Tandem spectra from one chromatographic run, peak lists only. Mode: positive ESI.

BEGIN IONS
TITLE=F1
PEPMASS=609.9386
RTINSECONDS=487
99.0856 32
117.0954 100
175.1372 96
233.1784 40
389.2130 54
389.2495 32
447.2527 42
505.3067 38
563.3425 38
583.3943 60
END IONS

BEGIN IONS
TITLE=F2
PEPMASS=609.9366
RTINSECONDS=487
117.0587 39
117.0954 68
157.1262 39
175.1367 100
233.1783 35
389.2184 71
447.2572 31
505.3017 47
583.3907 56
583.9066 68
END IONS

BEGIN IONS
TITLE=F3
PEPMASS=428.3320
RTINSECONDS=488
103.0598 5
109.1048 3
120.0853 100
121.0876 11
149.0637 4
149.1020 4
151.0804 5
165.0954 7
166.0900 40
167.0943 5
END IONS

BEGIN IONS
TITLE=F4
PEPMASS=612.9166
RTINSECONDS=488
117.0965 100
140.0719 43
175.1369 44
313.2058 48
389.2173 53
447.2552 46
447.2954 54
505.2965 47
583.3952 61
611.3876 45
END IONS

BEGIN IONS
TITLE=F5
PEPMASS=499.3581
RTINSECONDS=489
321.2785 19
337.2214 13
481.3319 45
482.3294 30
483.3508 16
496.3076 17
497.2494 20
497.2733 22
497.3618 100
END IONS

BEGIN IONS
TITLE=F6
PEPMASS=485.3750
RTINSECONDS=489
165.0918 4
187.0769 5
321.2800 76
322.2798 18
482.2725 5
482.3025 6
482.3740 18
483.3817 100
END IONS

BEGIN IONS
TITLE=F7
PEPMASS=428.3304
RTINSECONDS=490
97.1069 4
107.0893 4
120.0856 100
121.0892 11
149.0607 8
149.0996 8
151.0801 9
165.0955 10
166.0906 42
167.0929 9
END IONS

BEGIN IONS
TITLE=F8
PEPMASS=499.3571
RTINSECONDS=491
184.0768 20
274.0710 36
481.3296 35
482.3592 19
496.3159 19
497.2750 48
497.3279 69
497.3636 100
END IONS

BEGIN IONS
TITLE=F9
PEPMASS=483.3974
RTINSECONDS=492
194.1335 4
321.2812 5
329.2480 4
399.3238 15
451.3545 5
463.3519 4
465.3701 5
480.3184 11
481.2611 20
481.3660 100
END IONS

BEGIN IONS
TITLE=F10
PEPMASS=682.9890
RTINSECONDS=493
103.0435 45
115.0778 28
117.0962 100
157.1268 42
175.1367 83
186.1270 29
233.1785 56
477.2681 27
535.3113 34
593.3515 31
END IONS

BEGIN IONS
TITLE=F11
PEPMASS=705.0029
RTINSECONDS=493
87.0489 27
103.0439 29
117.0954 100
157.1265 26
175.1368 99
233.1810 34
405.2083 25
695.4281 24
701.4717 42
701.9708 26
END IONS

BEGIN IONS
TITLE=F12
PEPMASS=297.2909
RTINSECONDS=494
81.0755 47
83.0906 58
93.0750 76
95.0907 73
97.0693 52
97.1059 55
107.0901 79
121.1056 91
135.1213 100
149.1367 83
END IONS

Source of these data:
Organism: Mus musculus
Mass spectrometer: impact
Study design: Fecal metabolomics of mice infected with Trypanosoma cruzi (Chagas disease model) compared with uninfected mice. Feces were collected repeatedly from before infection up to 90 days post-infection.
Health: Chagas disease (infected)
Extract: 50% methanol
Infection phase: post
Latitude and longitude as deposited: 32.84 N, 117.26 W
Treatment: Trypanosoma cruzi infection (CL+Luc)
Material: feces
Time: day 28 post-infection
Method: LC-MS C18 positive ESI, maXis Impact
